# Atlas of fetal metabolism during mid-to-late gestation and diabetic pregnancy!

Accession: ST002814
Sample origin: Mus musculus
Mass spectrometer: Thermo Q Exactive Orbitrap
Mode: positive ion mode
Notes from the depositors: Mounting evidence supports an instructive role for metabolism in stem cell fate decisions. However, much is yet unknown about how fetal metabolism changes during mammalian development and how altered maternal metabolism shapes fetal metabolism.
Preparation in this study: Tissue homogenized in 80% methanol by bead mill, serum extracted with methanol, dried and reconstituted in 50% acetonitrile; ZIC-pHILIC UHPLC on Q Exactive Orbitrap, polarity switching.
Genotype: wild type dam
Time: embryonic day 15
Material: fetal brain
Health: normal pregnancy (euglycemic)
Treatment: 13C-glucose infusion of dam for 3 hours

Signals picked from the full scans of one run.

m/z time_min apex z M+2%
216.195 1.03 5.0e3 - -
213.015 1.03 4.9e3 - -
230.117 1.03 4.0e3 - -
260.148 1.03 3.8e3 - -
196.117 1.03 3.7e3 - -
134.081 1.03 3.6e3 - -
234.037 1.09 5.4e3 - -
161.117 1.09 5.0e3 - -
229.126 1.09 4.3e3 - -
240.135 1.09 4.0e3 - -
254.149 1.09 4.0e3 - -
139.086 1.09 4.0e3 - -
140.070 1.09 3.9e3 - -
97.991 1.09 3.6e3 - -
339.620 1.15 6.1e3 - -
234.115 1.15 4.6e3 - -
645.124 1.15 4.6e3 - -
294.132 1.15 4.1e3 - -
312.143 1.15 3.9e3 - -
212.065 1.20 1.8e4 - -
162.112 1.20 4.4e3 - -
315.157 1.31 1.5e5 - -
212.061 1.31 9.2e4 - -
509.278 1.37 1.8e5 - -
212.012 1.37 8.5e4 - -
840.568 1.42 1.4e5 - -
126.079 1.42 1.0e5 - -
383.216 1.42 9.1e4 - -
794.565 1.47 2.0e5 - -
776.553 1.47 2.0e5 - -
716.520 1.47 1.8e5 - -
762.503 1.47 1.8e5 - -
760.357 1.47 1.7e5 - -
554.175 1.47 1.7e5 - -
570.456 1.47 1.6e5 - -
621.308 1.47 1.5e5 - -
359.314 1.47 1.5e5 - -
90.177 1.47 1.5e5 - -
738.504 1.47 1.4e5 - -
526.359 1.47 1.1e5 - -
450.377 1.51 2.1e5 - -
86.727 1.51 2.0e5 - -
87.511 1.51 2.0e5 - -
752.554 1.51 2.0e5 - -
85.396 1.51 2.0e5 - -
772.582 1.51 1.8e5 - -
676.489 1.51 1.7e5 - -
540.445 1.51 1.6e5 - -
716.554 1.51 1.5e5 - -
700.489 1.51 1.5e5 - -
92.508 1.51 1.5e5 - -
350.206 1.51 1.4e5 - -
348.310 1.51 1.3e5 - -
576.409 1.51 1.3e5 - -
778.570 1.51 1.2e5 - -
87.287 1.51 1.1e5 - -
183.136 1.51 1.1e5 - -
532.383 1.56 2.1e5 - -
347.289 1.56 2.1e5 - -
732.025 1.56 2.1e5 - -
391.283 1.56 2.1e5 - -
767.605 1.56 2.0e5 - -
614.482 1.56 2.0e5 - -
424.362 1.56 1.9e5 - -
760.511 1.56 1.9e5 - -
380.336 1.56 1.8e5 - -
862.627 1.56 1.7e5 - -
199.169 1.56 1.7e5 - -
301.320 1.56 1.6e5 - -
81.618 1.56 1.5e5 - -
557.502 1.56 1.4e5 - -
72.044 1.56 1.4e5 - -
297.241 1.56 1.3e5 - -
468.388 1.56 1.3e5 - -
149.023 1.61 2.0e5 - -
300.700 1.61 1.8e5 - -
320.315 1.61 1.7e5 - -
701.557 1.61 1.7e5 - -
212.200 1.61 1.4e5 - -
292.283 1.61 1.4e5 - -
761.135 1.61 1.3e5 - -
422.347 1.61 1.2e5 - -
140.886 1.61 1.1e5 - -
83.085 1.66 2.0e5 - -
563.187 1.66 1.9e5 - -
228.195 1.66 1.9e5 - -
272.185 1.66 1.8e5 - -
312.325 1.66 1.8e5 - -
242.174 1.66 1.8e5 - -
236.112 1.66 1.8e5 - -
295.273 1.66 1.5e5 - -
650.437 1.66 1.4e5 - -
119.048 1.66 1.1e5 - -
198.185 1.71 1.9e5 - -
438.297 1.71 1.9e5 - -
280.312 1.71 1.9e5 - -
292.226 1.71 1.7e5 - -
480.307 1.71 1.6e5 - -
158.154 1.71 1.6e5 - -
326.253 1.71 1.4e5 - -
